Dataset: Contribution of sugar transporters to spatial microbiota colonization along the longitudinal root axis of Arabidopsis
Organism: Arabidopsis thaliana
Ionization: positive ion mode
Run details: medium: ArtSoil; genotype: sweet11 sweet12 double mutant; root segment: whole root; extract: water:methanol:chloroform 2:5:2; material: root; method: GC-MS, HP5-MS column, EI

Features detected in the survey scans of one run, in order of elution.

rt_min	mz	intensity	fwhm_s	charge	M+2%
23.93	115.0	4.7e3	3	-	-
23.93	179.0	4.7e3	2	-	-
23.93	302.3	4.7e3	2	-	-
23.93	94.1	4.6e3	2	-	-
23.93	241.1	4.5e3	2	-	-
23.93	118.0	4.3e3	2	-	-
23.93	195.1	4.3e3	3	-	-
23.93	110.1	4.3e3	2	-	-
23.93	235.2	4.2e3	2	1	21
23.93	139.1	4.2e3	2	-	-
23.93	231.2	3.9e3	2	-	-
23.93	92.1	3.9e3	2	-	-
23.93	234.2	3.8e3	2	-	-
23.93	181.1	3.8e3	2	-	-
23.93	200.1	3.6e3	2	-	-
23.93	183.1	3.6e3	2	-	-
23.93	216.2	3.5e3	2	-	-
23.93	128.1	3.4e3	2	-	-
23.93	395.3	3.4e3	2	-	-
23.93	116.0	3.4e3	2	-	-
23.93	196.1	3.4e3	2	-	-
23.93	178.0	3.2e3	3	-	-
23.93	367.3	3.2e3	2	-	-
23.93	182.1	2.7e3	2	-	-
23.93	353.3	2.3e3	2	-	-
23.93	153.1	2.2e3	2	-	-
23.93	70.1	2.2e3	3	-	-
23.93	248.1	2.2e3	2	-	-
23.93	289.2	2.2e3	3	-	-
23.93	198.0	2.1e3	2	-	-
23.93	168.0	2.0e3	2	-	-
23.93	68.1	1.9e3	3	-	-
23.93	297.1	1.8e3	2	-	-
23.93	173.1	1.4e4	2	-	-
23.93	117.0	1.1e4	2	-	-
23.93	185.1	7.3e3	2	-	-
23.93	108.1	6.9e3	2	-	-
23.93	229.2	6.8e3	2	1	-
23.93	247.2	6.4e3	2	-	-
23.93	158.1	6.2e3	2	-	-
